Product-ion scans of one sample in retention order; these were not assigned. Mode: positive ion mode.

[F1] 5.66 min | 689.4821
152.0840  15, 165.0888  14, 168.1058  14, 201.1319  20, 205.7813  15,
217.1076  14, 222.0888  19, 224.1690  19, 230.0699  13, 258.1793  15,
284.2668  17, 289.2192  14, 333.0443  13, 389.1918  15, 391.2015  15,
407.2895  13, 423.2783  13, 447.3007  20, 453.7963  13, 459.1833  15,
515.3812  14, 663.4833  19, 676.4951  14, 686.4752  31, 686.5589  22,
686.6578  14, 687.4945  177, 689.4825  999

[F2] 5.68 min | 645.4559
101.0929  45, 108.0827  192, 115.0675  36, 117.0876  257, 117.1056  35,
137.1049  181, 145.1250  46, 155.0993  37, 157.1225  67, 159.1326  36,
166.1252  91, 175.1312  180, 204.1507  97, 207.1005  44, 215.1715  63,
233.1758  129, 249.1469  36, 291.1933  50, 292.2131  35, 319.1876  39,
335.1839  37, 337.1062  52, 367.2688  33, 407.3049  37, 541.3837  34,
642.4631  70, 643.4659  275, 645.4536  999

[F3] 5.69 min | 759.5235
108.0797  21, 115.0713  41, 124.0906  21, 233.1808  46, 291.1950  19,
309.2774  22, 321.2464  19, 337.1060  37, 338.1114  29, 357.2701  20,
365.1385  37, 366.1356  19, 427.2534  18, 433.3091  18, 442.3363  19,
445.3163  18, 445.3605  25, 447.3328  38, 449.3133  26, 551.3795  19,
696.3399  19, 698.4058  19, 739.5778  21, 755.5615  117, 756.5635  98,
757.5237  56, 757.5552  84, 759.5208  999

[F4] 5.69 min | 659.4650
81.0251  139, 99.0776  143, 108.0777  129, 133.1035  122, 175.1307  404,
185.1131  452, 186.1219  495, 215.1430  263, 233.1758  213, 235.1582  120,
243.1661  134, 277.1430  131, 325.2240  208, 409.2753  256, 438.2920  249,
447.2963  265, 467.8247  117, 496.3309  289, 504.3159  117, 505.3398  124,
525.8505  165, 563.3722  268, 564.3846  134, 583.3871  182, 656.4191  177,
657.4421  368, 657.4885  999, 657.5458  124

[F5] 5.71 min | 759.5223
108.0828  70, 117.0846  91, 195.1398  61, 203.1849  46, 209.1240  46,
233.1825  47, 293.2122  49, 296.1743  53, 331.2103  56, 337.0984  74,
365.1335  162, 366.1396  82, 445.2489  67, 447.3358  54, 448.3354  54,
487.3007  68, 542.4785  98, 560.5081  82, 718.4174  47, 755.5574  194,
755.6259  66, 755.9274  56, 756.0059  54, 756.5563  190, 756.6062  67,
757.4825  73, 757.5458  222, 759.5256  999

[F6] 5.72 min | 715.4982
89.0529  33, 124.0766  41, 133.0828  63, 157.1128  32, 163.1433  30,
204.0816  39, 214.1541  32, 227.0744  31, 251.1001  32, 337.1064  60,
343.7621  30, 345.1717  29, 397.2309  33, 421.2098  39, 449.3240  30,
501.3195  30, 504.2973  32, 627.0389  41, 649.3217  30, 671.2625  41,
685.2176  33, 711.5443  129, 712.5351  122, 712.6918  33, 713.4067  30,
713.4651  122, 713.5551  78, 715.4969  999

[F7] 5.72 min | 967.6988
87.0405  31, 99.0817  29, 101.0928  37, 108.0822  18, 117.0872  52,
133.0886  17, 137.1044  26, 175.1317  86, 177.1273  20, 204.1462  43,
219.1349  18, 231.1634  27, 234.1853  17, 262.1949  64, 291.2212  30,
349.2583  22, 367.2673  37, 381.2311  20, 445.3576  24, 459.3179  17,
461.2451  17, 461.4384  17, 475.3414  17, 479.3351  17, 533.3743  20,
563.2104  17, 963.6230  32, 967.6932  999

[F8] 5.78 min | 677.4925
87.0404  102, 108.0819  199, 115.0708  63, 117.0893  228, 137.1068  61,
166.1253  135, 175.1318  155, 195.1474  130, 221.1123  57, 233.1738  190,
262.2037  40, 277.2390  41, 291.2222  101, 337.1070  620, 338.1098  106,
340.3600  40, 349.2581  62, 365.1385  999, 366.1391  270, 367.2586  46,
421.2528  44, 599.4502  49, 674.4592  129, 675.0809  58, 675.4469  223,
675.9494  48, 677.4944  94

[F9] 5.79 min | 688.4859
81.0279  85, 87.0392  53, 101.0921  46, 115.0731  73, 117.0894  55,
157.1028  77, 175.1320  98, 186.1220  92, 215.1451  99, 233.1766  60,
244.1675  90, 273.1945  70, 302.2102  79, 389.2512  67, 447.3007  56,
503.3208  45, 505.3454  63, 563.3857  45, 680.4613  65, 685.4314  64,
685.4895  140, 686.4487  999, 686.9503  587

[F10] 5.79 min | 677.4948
108.0847  140, 115.0730  210, 117.0880  255, 137.1041  200, 138.1092  52,
157.1215  168, 166.1250  65, 175.1329  370, 176.1271  76, 204.1538  397,
205.1653  57, 209.1146  60, 233.1715  219, 234.1776  53, 262.1917  111,
291.2162  137, 297.2799  61, 337.1055  682, 338.1150  188, 349.2585  65,
365.1368  999, 366.1365  192, 367.2805  64, 673.4944  59, 674.4791  116,
675.4332  153, 675.4744  154, 677.4898  149

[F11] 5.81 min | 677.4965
99.0788  41, 108.0824  158, 117.0890  218, 137.1067  100, 157.1171  71,
166.1305  48, 175.1334  143, 195.1466  54, 204.1526  119, 224.1674  63,
233.1772  121, 291.2157  92, 292.2216  63, 320.2372  44, 337.1047  302,
338.1070  69, 365.1371  999, 366.1380  171, 367.2676  46, 674.5218  63,
675.4803  108

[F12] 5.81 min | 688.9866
99.0754  50, 115.0714  95, 117.0885  135, 157.1010  114, 175.1328  56,
185.1178  109, 186.1255  113, 187.1266  71, 214.1333  46, 215.1443  204,
233.1753  65, 243.1544  80, 244.1637  104, 273.1881  125, 302.2090  78,
313.1900  51, 389.2491  66, 445.2770  46, 447.2957  97, 505.3369  52,
621.4296  67, 679.4565  46, 680.4562  48, 685.4742  63, 685.5444  48,
686.4489  999, 686.9532  841, 687.4508  336

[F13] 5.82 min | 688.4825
101.0955  77, 115.0720  156, 117.0879  121, 157.0983  79, 175.1329  135,
186.1236  256, 214.1398  86, 215.1449  383, 233.1777  163, 243.1575  101,
244.1627  198, 262.1988  73, 273.1830  90, 302.2027  109, 329.2015  75,
331.2251  108, 331.7412  71, 389.2351  77, 447.2969  159, 448.2938  77,
503.3221  71, 505.3159  91, 563.3712  76, 621.4144  109, 679.4568  88,
685.4691  137, 686.4508  999, 686.9542  742

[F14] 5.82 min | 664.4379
89.0567  40, 108.0838  42, 125.1176  29, 133.0853  41, 134.0822  30,
166.1247  33, 175.1289  30, 206.1410  29, 228.8208  36, 232.7955  34,
248.1691  31, 254.1395  33, 290.1525  29, 331.2066  29, 335.2115  49,
338.1035  31, 351.1236  29, 351.2312  34, 380.2473  64, 584.3975  39,
654.5491  30, 661.3825  43, 661.4742  121, 661.7107  34, 662.4286  100,
662.4712  123, 662.8660  32, 664.4387  999

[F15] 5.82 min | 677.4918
108.0832  159, 117.0877  163, 118.0900  56, 137.1049  84, 157.1215  116,
166.1260  79, 175.1313  164, 195.1515  53, 204.1523  96, 233.1744  139,
262.1966  53, 291.2057  60, 336.2587  56, 337.1061  408, 338.1090  101,
365.1378  999, 366.1366  87, 673.5059  55, 674.5482  60, 675.4823  181

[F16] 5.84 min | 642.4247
99.0806  47, 108.0827  94, 117.0896  215, 133.0802  36, 137.1033  81,
157.1217  46, 166.1290  87, 175.1312  157, 176.1381  31, 231.1698  29,
233.1719  107, 291.2113  38, 293.2029  33, 313.2768  35, 317.1579  33,
323.2621  45, 325.2010  58, 329.1527  35, 337.0951  45, 566.9541  31,
599.0934  37, 609.4109  32, 638.5137  32, 639.4027  32, 639.4535  76,
639.9378  57, 640.4509  136, 642.4252  999

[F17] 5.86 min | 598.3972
89.0556  33, 137.1310  34, 145.9404  28, 156.1066  25, 162.9081  33,
166.0886  64, 171.1024  23, 196.0711  27, 229.1593  26, 254.1541  49,
277.1873  34, 281.1268  35, 320.1835  23, 329.3393  31, 336.2595  41,
423.3611  49, 462.2805  26, 514.3094  26, 515.4005  31, 538.9494  25,
579.4460  28, 587.9081  23, 595.4263  44, 595.4904  46, 595.9246  50,
596.3283  28, 596.4174  64, 598.3997  999

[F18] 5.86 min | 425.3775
95.0818  78, 123.1210  101, 161.1310  127, 175.1468  125, 177.1622  78,
180.9664  117, 180.9868  208, 189.1548  120, 189.1794  83, 191.1801  203,
192.1831  107, 203.1774  247, 205.0130  81, 205.1973  273, 215.1798  146,
216.1955  83, 217.1871  224, 229.1746  127, 229.1918  143, 233.1956  99,
245.2233  81, 267.2637  114, 293.1152  159, 383.3234  140, 407.3662  203,
410.3525  122, 423.3548  234, 425.3827  999

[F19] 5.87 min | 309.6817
111.1147  79, 116.9742  97, 118.9650  106, 125.0947  142, 131.9683  88,
135.0783  82, 137.0931  82, 139.9878  357, 141.9829  109, 147.0777  82,
150.9554  124, 151.1438  97, 171.9753  999, 183.0105  112, 189.1223  154,
221.1046  79, 232.1812  415, 233.1855  79, 239.1415  88, 248.1915  97,
273.2222  300, 274.2203  88, 276.1890  79, 285.1772  85, 296.6790  118,
297.6790  76, 298.1806  151, 299.2325  88

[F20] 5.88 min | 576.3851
99.0743  25, 99.1154  26, 125.0530  26, 125.0859  28, 133.1036  28,
144.0741  30, 175.1351  34, 180.0949  31, 199.1314  33, 237.1237  31,
251.2384  28, 252.1440  29, 271.2489  30, 277.2184  38, 291.1708  26,
299.2569  34, 317.1828  31, 319.1807  56, 337.0984  50, 409.1870  35,
561.4789  34, 572.9265  30, 573.2653  28, 573.4160  43, 573.9116  77,
574.4040  54, 574.4551  57, 576.3868  999

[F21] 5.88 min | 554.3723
93.0675  28, 99.0725  49, 104.0416  27, 133.0773  41, 161.0890  28,
166.0844  56, 170.1204  28, 177.1561  49, 185.1288  31, 232.1099  34,
239.2366  47, 249.2188  36, 277.2217  73, 295.2258  27, 380.3728  34,
493.3447  33, 550.6273  50, 551.4127  46, 551.6301  670, 552.4075  64,
552.6353  161, 554.3724  999

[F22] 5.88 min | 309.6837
116.9676  265, 135.0778  687, 139.9855  492, 141.9847  437, 151.1108  164,
154.9895  164, 161.0921  195, 163.1148  195, 171.9758  999, 173.9530  172,
173.9897  203, 175.1404  203, 175.9685  156, 177.1609  328, 191.0986  140,
191.1449  156, 193.1580  148, 211.1641  172, 225.1494  265, 227.0595  297,
252.1835  172, 267.0503  219, 273.2251  539, 275.2757  156, 286.1549  219,
291.2015  187, 297.1068  187, 299.2406  172

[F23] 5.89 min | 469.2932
105.0325  31, 109.0983  37, 127.0658  35, 153.0872  64, 162.9064  26,
163.1104  31, 171.1235  46, 176.0574  29, 195.1425  38, 253.1829  30,
255.2284  26, 279.7166  44, 307.2997  31, 315.0517  30, 330.3497  26,
332.2811  26, 393.1508  37, 393.3165  38, 406.2139  35, 407.2279  38,
411.2136  37, 411.3481  31, 449.8282  42, 451.3897  46, 466.3887  34,
466.4257  30, 467.3495  251, 469.2940  999

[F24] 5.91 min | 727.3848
117.0876  77, 175.1315  66, 337.1038  999, 338.1092  164, 339.1079  42,
413.2688  43, 447.2993  42, 724.4578  119, 724.9711  114, 725.4453  55,
725.5589  111

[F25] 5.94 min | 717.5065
81.0265  315, 99.0772  387, 115.0726  341, 117.0843  359, 157.1016  429,
175.1328  731, 186.1229  651, 214.1383  212, 215.1435  994, 216.1476  178,
233.1817  423, 244.1660  385, 272.1916  253, 273.1851  999, 302.2090  467,
313.2017  194, 331.2299  514, 389.2499  403, 445.2715  271, 447.2900  222,
503.3155  183, 505.3304  305, 563.3870  240, 679.4637  387, 680.4619  232,
713.9838  188, 714.5330  201, 715.5190  449

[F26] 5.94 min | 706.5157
87.0387  123, 99.0734  99, 108.0827  519, 115.0726  218, 117.0882  430,
118.0913  97, 137.1040  198, 159.1317  126, 166.1260  481, 173.1138  100,
175.1299  680, 195.1483  145, 204.1519  229, 225.1696  84, 233.1761  390,
253.1852  97, 262.1938  237, 291.2174  178, 291.7153  83, 337.1032  88,
349.2640  80, 365.1356  999, 366.1413  212, 407.3024  78, 425.3133  105,
541.3940  113, 702.9565  151, 703.5291  205

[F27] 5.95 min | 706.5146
87.0392  142, 99.0759  344, 108.0817  85, 115.0690  96, 117.0899  329,
118.0917  144, 135.1011  92, 137.1027  157, 157.1202  90, 159.1349  96,
166.1311  77, 175.1324  517, 204.1527  439, 215.1615  147, 233.1738  653,
251.1831  90, 262.1989  222, 291.2148  116, 309.2211  88, 349.2610  126,
365.1385  999, 366.1377  79, 702.9565  258, 703.4518  145, 703.4993  142,
703.5427  104, 704.4683  81, 704.5187  112

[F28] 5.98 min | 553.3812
471.3663  268, 472.3670  95, 550.6287  999, 551.6307  508, 553.3801  822

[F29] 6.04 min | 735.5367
99.0775  462, 102.0928  126, 108.0871  119, 115.0723  104, 117.0873  465,
125.0926  109, 137.1052  462, 146.1087  158, 157.1202  178, 166.1259  369,
175.1313  999, 203.1783  129, 204.1531  289, 233.1756  673, 262.1942  171,
291.2136  215, 320.2406  101, 324.9937  106, 337.1040  539, 337.1697  96,
344.9011  104, 407.2957  158, 425.3116  139, 467.3098  116, 732.4901  190,
733.4803  163, 733.5443  806, 735.5340  230

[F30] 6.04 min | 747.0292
99.0773  150, 115.0719  187, 117.0880  227, 157.1004  392, 175.1309  169,
186.1245  616, 206.1390  380, 215.1420  389, 233.1716  175, 235.1612  218,
243.1533  150, 244.1680  343, 273.1952  224, 331.2267  224, 389.2552  346,
389.7766  175, 447.2859  221, 505.3506  337, 563.3718  208, 564.3861  138,
621.4133  328, 679.4424  285, 737.5120  135, 743.5254  365, 743.5746  340,
744.8360  784, 745.1782  999, 745.5114  837

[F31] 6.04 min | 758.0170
108.0840  46, 117.0879  205, 173.0770  73, 175.1466  50, 176.1353  50,
204.1512  49, 233.1714  155, 234.1837  73, 291.1560  45, 295.2267  55,
320.2495  47, 337.1030  124, 338.1165  54, 365.1406  49, 373.2167  46,
445.2266  75, 453.3661  50, 582.4703  60, 608.5637  43, 679.4659  51,
747.0302  68, 755.0570  46, 755.4175  66, 755.4848  106, 755.5751  196,
755.6389  115, 756.0313  83, 758.0195  999

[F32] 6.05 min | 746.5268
87.0409  183, 101.0930  270, 115.0721  177, 117.0891  530, 157.1051  369,
175.1315  385, 186.1228  928, 215.1438  999, 233.1737  318, 244.1656  661,
272.1766  270, 273.1873  508, 291.2165  172, 302.2090  203, 302.7076  214,
331.2338  192, 331.7267  170, 360.2519  170, 389.2732  376, 390.2522  179,
447.2968  387, 505.3415  469, 563.3812  305, 621.4129  263, 679.4689  166,
737.5018  199, 743.5255  285, 744.8425  871

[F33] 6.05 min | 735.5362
87.0382  280, 101.0931  402, 108.0817  656, 115.0706  284, 117.0880  999,
137.1066  139, 166.1268  181, 175.1331  725, 195.1469  241, 204.1539  432,
233.1754  752, 262.1974  498, 283.2598  244, 291.2162  511, 292.2197  142,
305.8651  168, 315.8067  139, 344.9031  234, 345.2352  148, 381.9721  152,
409.2795  171, 425.3139  188, 426.3079  139, 447.2950  188, 732.5674  148,
733.4974  554, 733.5408  307, 735.5314  188

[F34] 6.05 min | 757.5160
99.0749  27, 117.0856  19, 175.1293  37, 233.1756  54, 243.1470  22,
244.1610  54, 291.8402  21, 337.1078  38, 341.3003  20, 390.2531  32,
415.3383  32, 429.2991  34, 445.2342  25, 447.3002  21, 503.3294  23,
505.3362  23, 739.5317  23, 753.4869  21, 753.9360  20, 754.4739  20,
754.5237  27, 754.5660  30, 754.9328  26, 755.4859  46, 755.5942  108,
755.6380  35, 755.6916  22, 757.5180  999

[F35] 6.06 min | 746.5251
101.0937  311, 115.0740  244, 117.0889  448, 157.1206  261, 175.1310  545,
185.1147  358, 186.1232  804, 206.1392  205, 215.1460  738, 233.1723  228,
235.1599  201, 244.1659  959, 273.1888  999, 274.1848  255, 291.2190  189,
302.2066  286, 302.7134  267, 331.2271  323, 360.2502  292, 389.2555  334,
447.2986  334, 505.3321  240, 561.3647  205, 679.4566  244, 680.4666  191,
742.9874  218, 743.5166  247, 744.8433  736

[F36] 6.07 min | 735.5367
79.0619  138, 99.0788  438, 108.0835  966, 115.0724  719, 117.0866  776,
133.0833  171, 137.1066  402, 159.1407  147, 166.1242  666, 175.1316  901,
186.1203  126, 195.1460  157, 204.1539  623, 224.1680  143, 233.1744  999,
262.1954  380, 273.1790  119, 291.2172  526, 291.7203  133, 309.2233  157,
320.2355  190, 349.2669  188, 367.2700  262, 378.2722  143, 483.3463  197,
525.3724  195, 733.5558  171, 735.5444  133

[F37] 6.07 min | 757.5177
99.0674  25, 101.0938  43, 117.0902  31, 157.1228  41, 158.1697  18,
174.1206  18, 175.1342  23, 197.1153  23, 204.1527  22, 233.1384  21,
235.1569  25, 337.1089  49, 341.3097  19, 375.2370  21, 466.9944  24,
535.3763  23, 672.1462  24, 719.4822  27, 742.4911  20, 753.5586  26,
754.5558  58, 755.0335  22, 755.4593  38, 755.5604  56, 755.6020  74,
755.6555  20, 756.0035  31, 757.5185  999

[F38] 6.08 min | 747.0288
99.0790  347, 117.0870  631, 157.1044  261, 175.1286  584, 186.1242  999,
214.1340  329, 215.1414  368, 233.1739  391, 244.1684  329, 273.1864  955,
302.2087  240, 302.7104  356, 331.2330  258, 331.7367  246, 337.1013  335,
371.2354  249, 389.2496  569, 390.2684  293, 447.2812  314, 503.3208  258,
505.3340  400, 563.3749  507, 679.4584  350, 737.4961  373, 743.5143  335,
744.8444  750, 745.1664  655, 745.5211  558

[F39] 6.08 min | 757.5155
99.0781  30, 101.0952  28, 115.0712  38, 116.0785  24, 117.0895  59,
157.1008  18, 159.1344  22, 175.1301  47, 186.1189  20, 205.1908  28,
212.1398  17, 233.1698  20, 244.1675  23, 249.2227  18, 283.1499  18,
331.2324  29, 337.1053  76, 341.3131  43, 389.2406  22, 412.3623  22,
445.2341  32, 503.4381  19, 739.3835  19, 754.4782  35, 754.5297  40,
755.5784  94, 755.7650  18, 757.5184  999

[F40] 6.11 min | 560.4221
93.0268  97, 113.1264  88, 115.0701  257, 115.1085  789, 115.1336  125,
117.0897  999, 125.0929  81, 173.1504  448, 175.1328  467, 176.0713  81,
176.1362  150, 216.1669  85, 233.1198  100, 233.1700  238, 234.1776  153,
244.1705  81, 246.1458  81, 277.1187  85, 291.2089  122, 298.2336  103,
385.6560  106, 391.1660  88, 467.2979  94, 539.4466  97, 557.4272  238,
558.4041  188, 558.4669  110, 560.4191  91

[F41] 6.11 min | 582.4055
81.0246  36, 107.0757  21, 115.1100  22, 117.0819  20, 166.1246  25,
171.1011  28, 183.1007  21, 247.1572  33, 250.0757  21, 265.1654  22,
267.2088  24, 283.1582  22, 293.2187  30, 299.1067  21, 453.5421  23,
473.2555  23, 475.9895  22, 556.8730  21, 558.0134  43, 559.0447  23,
571.4033  21, 578.6703  28, 579.4355  47, 579.6697  25, 579.8793  24,
580.4556  31, 580.4971  31, 582.4043  999

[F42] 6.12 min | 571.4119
81.0276  376, 99.0370  91, 115.1099  745, 117.0888  475, 117.1135  106,
133.0823  145, 157.1212  99, 173.1519  999, 175.1324  488, 185.1329  872,
205.2108  91, 214.1554  797, 231.1915  342, 233.1712  228, 243.1751  112,
243.2066  93, 289.2360  202, 302.2086  125, 317.1753  93, 337.1109  135,
347.2817  161, 485.3494  187, 487.3211  187, 493.4385  96, 504.4935  109,
569.2862  119, 569.3980  109, 569.4429  423

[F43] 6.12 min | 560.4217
97.0988  60, 99.0709  56, 108.0844  107, 115.0648  58, 115.1090  534,
116.1099  73, 117.0878  999, 145.1185  75, 159.1364  56, 173.1188  101,
173.1548  131, 175.1327  613, 227.1259  79, 232.1957  56, 233.1756  165,
234.1785  69, 241.0528  77, 241.1062  71, 243.2137  69, 293.2401  71,
387.1951  60, 503.3303  58, 505.5420  62, 532.0538  60, 548.4828  64,
557.4610  66, 558.4402  103, 560.4241  92

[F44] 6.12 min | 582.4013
82.0301  17, 82.0596  15, 166.1437  17, 167.1100  16, 243.1769  19,
268.9361  18, 297.2325  14, 311.1432  15, 329.1043  18, 338.1116  14,
344.3536  15, 385.1558  15, 429.3767  19, 437.3464  15, 453.3235  14,
487.3344  15, 542.2791  15, 558.0064  27, 561.5072  20, 563.4077  17,
578.6980  17, 579.3735  18, 579.4250  90, 579.5085  34, 579.6534  18,
580.3979  19, 580.4504  25, 582.4045  999

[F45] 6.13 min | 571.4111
81.0272  561, 97.0953  94, 99.0764  140, 101.0908  149, 115.1104  460,
116.1091  71, 117.0881  98, 173.1534  999, 174.1518  152, 175.1284  116,
185.1324  457, 214.1526  387, 215.1564  106, 231.1936  301, 243.1726  304,
272.1972  178, 272.6982  86, 301.2178  76, 302.7209  71, 317.1772  65,
427.3058  197, 429.2879  92, 493.4110  144, 526.3115  68, 543.3645  92,
543.4019  86, 569.3641  79, 569.4355  370

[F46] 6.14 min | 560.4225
83.0800  66, 97.0997  71, 101.0842  74, 115.1084  387, 117.0687  95,
117.0893  999, 128.1063  85, 146.1093  78, 149.0616  88, 157.1191  88,
173.1541  323, 175.1310  403, 176.1357  76, 203.1614  97, 231.1913  173,
233.1697  195, 234.1808  66, 251.1689  83, 253.0679  62, 259.0385  62,
264.2781  64, 301.1289  76, 337.1068  62, 349.2603  126, 388.2308  62,
497.9997  88, 504.2468  71, 540.2806  71

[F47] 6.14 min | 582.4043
85.0617  16, 95.0813  13, 99.0384  15, 99.0790  24, 115.1066  37,
121.0972  17, 171.1028  15, 173.1521  14, 214.1605  18, 231.1998  15,
252.2673  14, 274.1728  17, 290.1344  21, 337.1109  16, 353.7209  18,
371.2214  14, 433.2503  17, 557.7376  14, 561.5004  22, 565.3002  16,
572.4111  14, 579.4338  73, 579.4969  17, 579.6677  23, 579.9236  39,
580.3614  22, 580.4233  15, 582.4034  999

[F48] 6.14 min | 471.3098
108.0856  20, 143.1096  27, 148.0851  17, 163.0718  18, 188.0855  14,
188.1121  22, 190.8997  16, 195.1265  16, 215.1762  21, 233.1928  23,
285.8212  18, 295.2921  24, 313.2754  17, 316.2690  15, 318.7926  18,
336.7946  28, 341.2107  17, 361.7923  15, 409.1281  35, 438.0412  23,
450.8247  19, 452.2930  16, 453.3821  28, 454.3774  18, 460.9386  34,
468.4007  20, 469.3813  113, 471.3078  999

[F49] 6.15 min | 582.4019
83.0831  20, 115.1050  19, 157.1205  17, 173.1494  26, 175.1338  26,
214.1606  29, 217.1256  19, 231.1903  17, 243.1327  17, 250.2765  18,
257.0665  20, 260.2382  21, 266.1438  27, 267.1483  17, 294.1613  19,
337.2381  17, 339.2563  17, 405.3590  17, 449.2393  17, 552.6898  17,
573.6155  18, 579.4142  78, 579.5198  17, 579.5798  22, 579.6519  24,
579.9255  25, 580.4184  35, 582.4030  999

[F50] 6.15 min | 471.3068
124.0835  36, 125.0490  54, 147.0728  59, 157.0788  52, 158.1027  52,
173.9794  47, 175.1505  61, 177.1241  56, 206.1819  36, 302.9896  41,
325.8107  38, 331.1288  41, 332.1375  50, 335.2182  45, 336.8052  36,
375.1742  54, 393.3548  77, 395.3694  72, 407.3747  38, 414.8042  41,
433.2891  52, 450.4347  41, 455.3793  36, 469.3194  36, 469.3881  269,
471.3086  999

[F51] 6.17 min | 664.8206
87.0400  444, 99.0704  195, 101.0911  397, 108.0824  794, 115.0724  693,
117.0893  999, 137.1051  404, 175.1313  659, 195.1457  138, 204.1530  219,
233.1750  471, 291.2096  215, 325.2045  138, 337.1082  225, 364.3156  145,
367.2691  188, 423.3608  293, 425.3093  272, 495.2741  128, 581.4490  158,
607.3804  145, 661.3577  632, 661.4548  804, 661.9522  602, 662.3465  128,
662.3890  124, 662.4520  333, 662.9471  158

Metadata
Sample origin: Homo sapiens
Instrument: maXis
Clinical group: healthy
Material: skin
Dataset: DrugMetabolism
Repository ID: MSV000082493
